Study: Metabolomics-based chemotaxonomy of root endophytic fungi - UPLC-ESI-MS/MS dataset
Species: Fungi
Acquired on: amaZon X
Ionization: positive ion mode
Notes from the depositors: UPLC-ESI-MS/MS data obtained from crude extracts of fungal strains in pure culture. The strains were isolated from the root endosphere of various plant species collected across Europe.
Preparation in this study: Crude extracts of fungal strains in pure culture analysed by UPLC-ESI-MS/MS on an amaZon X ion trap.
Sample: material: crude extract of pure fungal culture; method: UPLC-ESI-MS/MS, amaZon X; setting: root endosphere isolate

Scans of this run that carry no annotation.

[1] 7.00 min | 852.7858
398.162 32
414.046 14
489.959 8
506.803 8
613.894 11
615.428 9
627.085 7
638.241 10
657.147 8
706.148 12
706.411 100
707.477 69
708.455 14
772.335 10
804.312 8
807.297 10
817.250 10
835.321 13

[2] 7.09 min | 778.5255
227.032 3
394.481 3
394.949 10
539.131 3
540.166 2
555.223 3
556.489 4
557.128 100
558.093 13
679.744 3
741.944 4
742.381 12
743.215 5
743.347 2
760.259 17
761.254 4

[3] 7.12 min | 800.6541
225.960 6
402.918 6
410.933 13
411.135 11
412.007 19
472.023 7
566.216 6
574.052 10
597.203 12
638.255 100
639.272 31
640.328 12
698.270 6
738.368 33
739.238 17
740.283 10
782.396 11
784.243 6

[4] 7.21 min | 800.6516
409.008 100
409.951 12
411.060 20
412.011 15
413.065 19
414.127 5
638.261 40
639.207 11
640.207 4
656.332 6
698.292 4
738.329 30
739.393 15
740.257 4
781.017 4
781.383 7
782.341 6
783.385 5

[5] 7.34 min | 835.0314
318.894 14
443.935 26
444.946 24
485.685 11
486.004 19
555.109 18
612.130 34
613.139 23
630.142 44
632.162 12
648.216 45
649.187 18
672.119 100
673.163 27
698.242 21
816.292 36
817.365 33
818.403 12

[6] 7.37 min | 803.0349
226.891 4
411.106 5
413.079 100
414.005 19
471.678 4
585.491 3
639.197 4
643.472 4
674.491 3
683.325 3
703.399 3
756.179 3
766.552 3
783.216 9
784.265 9
785.248 8
785.614 9
787.553 4

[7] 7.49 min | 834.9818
317.914 10
318.977 13
443.972 19
444.956 21
485.681 6
486.003 22
486.976 7
612.158 18
630.135 33
631.099 15
648.196 32
649.186 8
671.256 7
672.182 100
673.144 31
698.138 13
816.350 26
817.333 13

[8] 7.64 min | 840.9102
304.954 14
322.883 35
324.917 11
386.993 21
430.930 21
448.912 48
449.901 26
450.905 7
636.154 8
653.237 38
654.155 9
655.101 11
656.130 10
680.239 7
782.356 100
821.115 10
821.322 10
822.417 7

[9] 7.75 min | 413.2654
151.048 3
206.988 5
213.022 14
225.002 13
227.053 100
278.928 24
285.803 24
296.998 62
297.970 29
350.959 44
352.083 8
369.931 10
393.147 23

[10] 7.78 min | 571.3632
198.989 14
227.027 5
323.095 5
351.120 19
363.961 8
367.012 4
378.084 4
382.804 4
385.017 100
385.926 18
386.097 5
386.949 8
395.043 96
396.054 15
412.968 6
509.217 18
510.163 6
511.181 4

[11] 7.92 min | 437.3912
179.022 20
215.990 9
228.991 5
242.929 6
243.990 7
258.897 19
273.866 10
278.840 13
284.709 7
285.059 4
302.921 100
303.834 7
325.052 4
336.866 5
401.896 3
407.053 7
417.990 3
419.991 10

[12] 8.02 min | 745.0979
293.959 13
318.036 24
336.064 35
344.272 12
354.052 41
402.022 11
428.209 15
431.960 16
440.137 11
540.210 74
558.270 20
693.136 12
710.086 16
725.061 13
725.370 15
726.488 100
727.504 40
728.333 16

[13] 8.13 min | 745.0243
332.069 7
353.911 10
436.984 100
522.171 14
523.305 8
539.097 8
540.156 8
603.000 8
609.898 10
626.774 7
667.397 7
697.243 7
699.273 7
712.350 7
712.650 12
713.298 13
726.359 24
727.327 11

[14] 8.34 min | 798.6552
372.991 6
426.777 5
443.898 11
485.943 5
513.086 6
580.462 5
594.177 19
595.198 6
612.165 100
613.141 37
630.054 5
631.277 6
637.366 5
699.210 5
707.403 7
779.211 4
780.386 13
781.325 5

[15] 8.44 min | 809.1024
318.084 4
363.115 4
366.021 4
393.075 33
393.967 5
394.994 32
396.102 14
397.883 4
436.938 100
437.895 13
438.082 4
647.490 3
708.276 4
729.428 4
772.179 6
789.249 4
789.482 6
791.201 6

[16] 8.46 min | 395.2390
191.029 18
192.082 4
218.240 8
224.973 23
225.990 4
226.976 14
270.178 11
278.969 100
279.929 25
280.927 5

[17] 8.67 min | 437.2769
302.135 4
302.941 100
417.083 21

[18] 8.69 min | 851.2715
365.773 16
398.020 27
399.191 21
416.179 27
434.977 16
437.056 90
463.012 20
522.992 33
524.198 19
550.397 18
554.076 50
602.241 18
706.373 100
785.807 27
813.327 21
815.557 18
832.302 31
833.518 30

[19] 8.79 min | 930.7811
355.037 21
441.084 14
540.190 15
558.274 21
587.334 13
682.508 40
709.662 17
726.403 32
756.209 14
761.303 13
860.397 12
886.451 16
894.566 25
911.453 20
912.652 100
913.582 52
914.384 12
914.697 36

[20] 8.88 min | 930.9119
372.013 7
523.149 8
540.204 18
558.244 21
559.269 18
682.396 32
726.426 37
727.480 9
744.573 16
745.575 14
772.336 8
884.982 9
893.525 8
894.456 8
894.636 7
912.632 100
913.578 50
914.600 31

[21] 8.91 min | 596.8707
226.984 25
377.011 32
378.060 13
393.044 100
394.015 17
395.069 48
411.021 16
413.073 50
427.033 68
428.027 15
428.944 19
465.073 97
466.043 19
467.097 16
509.176 18
523.155 18
524.385 16
579.170 28

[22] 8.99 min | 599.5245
208.978 4
226.993 15
227.978 3
395.048 50
396.026 12
411.130 2
413.049 100
414.065 24
415.096 4

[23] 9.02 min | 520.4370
183.951 28
184.990 2
187.022 3
315.210 3
501.868 2
502.175 100
503.204 39
504.195 3

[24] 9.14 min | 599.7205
208.972 6
227.054 10
333.120 3
354.877 3
378.922 5
395.037 72
396.035 13
412.120 4
413.032 100
414.012 29
415.098 3
436.109 6
537.268 5
539.150 3
563.140 3
581.303 5
583.174 4
584.409 9

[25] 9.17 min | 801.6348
395.049 38
411.076 31
412.957 73
428.992 100
581.218 61
582.268 34
583.250 20
597.214 61
597.394 21
598.291 29
615.310 40
616.385 24
684.273 20
686.376 20
719.211 27
782.405 30
782.608 39
783.492 39

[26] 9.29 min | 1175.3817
428.460 2
455.034 8
491.023 5
595.241 4
597.186 5
599.326 100
600.260 60
716.086 6
970.616 2
971.522 2
990.367 5
1155.366 3
1156.272 3

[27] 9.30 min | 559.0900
169.052 26
187.015 90
188.000 5
205.022 2
354.967 7
372.824 100
373.041 18
373.975 3

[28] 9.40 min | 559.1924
169.011 46
187.013 100
187.824 5
205.010 6
228.959 12
337.073 48
338.095 8
354.995 58
356.025 5
372.336 8
372.950 47
373.651 5
374.043 6
523.005 4
523.299 4
541.057 24
541.248 4
542.073 4

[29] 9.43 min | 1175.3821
395.085 3
412.995 3
599.320 100
600.305 51

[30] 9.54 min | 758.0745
337.042 62
354.891 29
372.996 19
395.111 16
413.040 21
464.990 20
518.919 18
523.029 16
537.226 48
553.204 100
554.249 30
581.182 42
630.127 16
723.371 16
738.351 32
739.509 19
740.190 32
741.300 55

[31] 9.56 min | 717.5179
326.967 19
337.025 65
345.020 100
354.986 22
372.783 17
381.088 19
494.832 20
513.165 22
531.028 21
558.167 19
559.074 29
634.105 33
635.060 31
677.454 43
681.273 18
698.314 17
699.330 54
700.415 30

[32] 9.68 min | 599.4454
226.961 48
230.022 9
337.146 9
351.041 10
395.020 100
396.092 27
413.020 83
414.028 45
415.144 17
437.948 12
537.218 46
539.211 9
546.400 10
551.272 14
553.303 11
563.867 15
581.278 18
582.276 14

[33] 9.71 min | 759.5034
337.060 100
338.064 15
351.030 9
355.053 22
372.739 18
373.012 11
465.028 17
483.100 9
519.112 33
523.141 15
537.158 31
553.212 13
555.153 36
581.322 10
723.289 21
740.246 21
741.379 48
742.268 14

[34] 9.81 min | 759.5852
337.053 82
351.018 15
355.010 30
385.022 21
386.998 64
395.041 19
465.000 17
519.123 19
523.204 25
541.278 15
555.172 25
571.228 44
572.237 17
581.263 40
723.290 28
740.332 19
741.409 100
742.286 20

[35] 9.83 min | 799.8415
395.051 12
411.008 9
413.041 28
427.080 14
581.264 68
582.281 17
595.181 9
597.331 41
599.285 10
613.247 11
669.310 71
670.306 29
699.323 11
713.361 18
727.367 100
728.405 24
781.544 25
782.383 9

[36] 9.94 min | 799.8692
377.104 19
409.070 10
413.032 18
426.982 9
465.045 16
523.149 10
581.214 30
582.281 16
595.260 53
669.360 100
670.308 35
709.384 15
710.392 8
713.390 9
727.364 72
728.424 34
781.507 19
782.528 11

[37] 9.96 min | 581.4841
190.905 5
209.035 4
226.999 22
333.056 4
377.037 39
378.021 7
378.342 4
379.140 4
381.805 4
395.096 23
396.067 5
411.897 4
413.055 100
414.033 29
415.026 6
437.066 4
550.254 4
562.253 4

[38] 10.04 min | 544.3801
174.965 8
187.007 4
198.965 5
214.983 4
269.028 3
283.020 3
354.736 6
355.692 3
355.942 3
375.168 7
377.132 100
378.198 21
393.140 18
394.091 5
411.146 11
412.171 4
527.225 3
529.221 7

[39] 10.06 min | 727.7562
315.040 18
347.006 30
375.014 21
435.038 18
462.956 20
463.162 26
479.063 69
486.492 26
507.086 33
595.060 20
601.208 78
602.184 60
641.216 100
641.356 21
683.399 18
691.025 18
708.250 20
709.074 27

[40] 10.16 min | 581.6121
190.969 3
227.006 18
377.090 27
378.055 7
413.037 100
414.042 22

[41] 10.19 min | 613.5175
177.866 6
221.865 5
223.066 15
226.971 10
383.780 5
391.006 7
409.032 100
410.020 22
410.125 6
413.025 93
414.001 22
414.364 4
469.066 5
486.862 4
511.947 8
512.966 8
595.278 4
597.234 4

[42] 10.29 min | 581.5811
227.010 22
227.985 2
278.959 2
353.000 4
354.111 3
376.998 26
378.002 9
379.033 3
412.047 2
413.077 100
414.099 19
466.136 3
550.261 2

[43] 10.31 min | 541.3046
168.990 94
170.099 32
187.018 20
336.855 49
337.098 28
338.212 31
354.108 54
355.016 100
355.969 30
420.053 17
434.125 21
495.116 17
521.305 15
521.877 15
522.889 23
523.234 45
523.804 22
524.202 41

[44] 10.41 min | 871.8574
395.107 5
455.135 9
456.109 2
563.294 5
581.307 6
623.335 9
641.396 7
749.488 3
767.517 12
768.535 6
785.513 8
786.522 4
809.484 3
825.640 3
826.578 2
827.559 100
828.503 49
829.459 14

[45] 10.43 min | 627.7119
226.994 29
228.006 3
279.053 3
423.101 100
424.091 24
425.137 3
483.089 3

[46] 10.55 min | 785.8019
226.984 6
333.101 3
377.075 11
395.051 13
396.046 4
411.995 2
413.057 29
414.115 10
537.281 6
580.230 4
581.290 100
582.262 25
583.316 7
599.284 9
600.323 3

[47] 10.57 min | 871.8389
395.093 3
455.119 8
456.097 3
499.168 3
563.245 3
581.277 6
623.332 8
624.312 2
641.299 2
642.366 2
749.509 4
767.471 10
768.428 6
785.490 4
809.530 5
827.573 100
828.510 51
829.461 14

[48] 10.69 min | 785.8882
226.972 5
377.065 9
395.069 39
396.080 9
413.068 71
414.069 17
415.076 3
537.305 3
563.186 2
581.290 100
582.266 34
599.275 18
600.280 8
641.329 3
767.265 2

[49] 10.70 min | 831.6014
272.962 12
336.857 15
337.083 8
354.737 14
355.042 18
440.427 7
441.103 7
458.998 7
523.216 11
609.098 13
625.399 6
627.225 100
628.257 16
727.355 18
811.386 7
812.743 7
813.335 50
814.410 13

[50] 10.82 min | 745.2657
337.040 58
338.083 14
355.024 64
355.958 8
371.904 7
373.013 100
373.823 15
505.140 7
523.196 58
524.234 7
540.173 7
541.167 45
541.891 7
542.159 7
558.928 7
559.187 9
727.421 46
728.379 15

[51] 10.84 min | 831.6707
337.018 24
354.963 24
372.952 19
440.802 14
459.016 13
523.979 14
608.596 11
609.028 15
626.358 14
627.181 100
627.364 14
628.204 17
727.398 35
795.347 16
812.337 18
813.069 24
813.415 73
814.482 27

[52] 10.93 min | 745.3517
337.039 38
354.931 52
355.104 8
372.709 100
372.993 66
373.933 15
522.560 8
523.261 59
524.274 13
540.239 8
540.695 8
541.224 90
557.874 14
558.321 9
559.042 19
725.374 17
726.943 8
727.409 52

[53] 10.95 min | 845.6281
355.085 27
372.739 100
373.052 62
373.888 23
379.110 16
540.902 14
541.195 55
542.212 14
557.885 52
558.102 27
558.472 29
558.917 37
727.282 12
744.271 31
744.567 14
745.215 88
745.424 20
746.417 13

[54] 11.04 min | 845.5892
355.056 23
356.041 5
371.083 21
372.073 17
372.968 100
373.923 11
540.800 7
541.246 28
557.287 5
557.986 29
558.531 27
558.987 34
743.051 6
743.811 9
744.439 33
745.236 54
745.435 5
746.180 7

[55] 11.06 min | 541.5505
151.026 3
169.019 24
186.230 2
187.010 29
188.081 3
313.054 3
337.021 16
337.862 3
354.739 11
355.015 19
356.054 5
463.200 2
495.217 3
505.083 6
506.228 3
523.178 100
524.170 25

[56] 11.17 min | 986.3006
413.115 18
581.285 37
582.318 14
595.278 15
599.334 17
767.511 69
768.469 29
781.487 34
783.503 25
855.543 84
856.563 38
899.578 15
913.580 100
914.533 52
915.593 16
949.713 13
967.652 34
968.593 14

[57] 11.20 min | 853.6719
455.106 14
456.133 6
499.162 5
545.307 7
581.268 8
605.328 10
641.384 38
642.352 18
685.325 100
686.305 33
687.309 7
749.483 44
750.458 18
767.506 15
768.493 7
809.523 100
810.502 48
811.487 12

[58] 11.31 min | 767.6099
227.084 4
377.079 7
395.088 23
396.103 7
413.086 42
414.126 8
545.257 2
563.283 49
564.291 16
565.293 3
599.319 100
600.288 29
601.294 6
765.551 18

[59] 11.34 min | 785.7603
226.993 5
377.090 11
395.018 30
396.093 9
413.032 57
414.007 11
483.047 4
537.281 9
581.302 100
582.307 35
583.220 10
599.283 19
600.268 7
615.242 11
616.384 6
723.437 3
766.503 4
767.446 9

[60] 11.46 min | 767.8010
227.006 4
377.094 9
378.173 2
395.090 25
396.066 7
413.091 39
414.104 10
465.097 3
537.320 3
545.261 2
563.280 40
564.262 16
565.283 3
581.365 3
599.334 100
600.300 38
601.251 6

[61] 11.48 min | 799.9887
395.091 17
409.061 61
410.107 14
413.043 46
414.054 14
451.038 5
497.078 9
577.264 7
595.314 100
596.302 42
597.261 7
599.288 46
600.281 12
612.191 17
613.192 15
614.171 4
655.225 5
781.458 6

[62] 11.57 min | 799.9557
227.044 4
391.028 10
395.087 15
409.099 29
410.093 7
413.081 43
414.090 14
497.097 4
537.290 2
577.309 5
595.312 100
596.286 26
597.280 3
599.287 47
600.310 10
601.276 2
612.070 3
655.459 3

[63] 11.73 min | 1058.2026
455.108 3
581.295 8
641.375 5
749.463 3
767.532 4
809.498 8
810.499 3
853.523 2
935.661 3
953.733 8
954.695 5
971.676 7
972.684 4
995.651 5
1013.735 100
1014.672 62
1015.644 22
1039.688 3

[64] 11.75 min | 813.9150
337.082 3
395.108 10
405.135 6
413.112 36
414.087 10
423.102 41
424.137 9
441.082 5
511.176 5
591.361 6
599.341 26
600.310 8
609.364 100
610.303 29
611.270 5
627.320 3
669.433 3
795.410 3

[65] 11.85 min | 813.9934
395.091 7
405.113 17
406.098 4
413.076 39
414.068 7
423.109 26
424.089 5
511.143 2
591.364 4
599.327 19
600.281 5
601.298 2
609.320 100
610.322 32
611.329 5
669.339 2

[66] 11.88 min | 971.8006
377.103 8
395.096 5
413.086 30
414.086 6
537.303 11
538.283 4
563.296 19
564.303 7
581.299 47
582.298 15
599.312 9
600.302 3
767.505 100
768.475 40
769.481 9
785.502 5
827.572 3
855.499 3

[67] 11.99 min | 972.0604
377.081 9
395.107 12
413.104 33
414.082 6
537.298 8
563.281 14
564.258 5
581.307 45
582.330 21
599.330 17
600.294 4
765.630 4
767.531 100
768.469 41
769.457 10
785.497 10
786.510 5
855.594 7

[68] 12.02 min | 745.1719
337.036 13
355.068 56
372.004 5
372.976 100
496.983 4
539.991 8
540.144 5
540.600 9
541.138 27
557.263 4
557.696 7
558.251 6
558.671 15
559.216 18
709.432 5
725.397 7
726.166 5
727.414 30

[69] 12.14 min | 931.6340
337.095 18
355.080 29
356.053 6
373.064 11
523.187 8
540.090 5
541.129 33
542.153 8
558.297 5
558.635 5
559.261 100
560.226 28
709.349 6
726.105 8
727.284 17
744.221 8
745.406 7
913.507 11

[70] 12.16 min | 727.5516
337.088 31
338.143 3
355.046 100
356.022 16
505.094 2
522.328 3
522.738 3
523.136 8
539.921 3
540.431 3
540.966 9
541.198 6
559.247 10
560.208 2
709.396 17
710.356 4

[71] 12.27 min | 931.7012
337.024 15
355.079 29
373.076 7
523.189 7
539.940 9
540.319 7
540.660 12
541.209 30
558.339 12
559.220 100
725.482 9
726.021 7
726.541 9
727.249 20
743.935 11
744.342 9
769.477 6
913.520 19

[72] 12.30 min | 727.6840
228.928 3
337.038 22
337.994 7
347.916 3
354.003 4
355.009 100
356.032 14
429.804 3
440.117 3
522.252 4
523.100 22
540.587 3
541.127 20
559.143 7
691.410 5
708.319 8
709.315 27
710.389 16

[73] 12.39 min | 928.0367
395.156 19
413.100 36
414.072 9
519.282 11
537.268 66
538.268 16
555.249 14
563.268 12
579.240 9
581.296 25
599.326 52
600.309 17
723.438 100
724.448 37
725.489 10
741.519 10
767.499 59
768.445 31

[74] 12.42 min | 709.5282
227.022 6
319.108 3
395.110 42
396.071 11
413.111 58
414.092 11
505.246 52
506.258 18
507.248 4
599.305 100
600.264 30
601.280 6
704.291 4
705.457 4
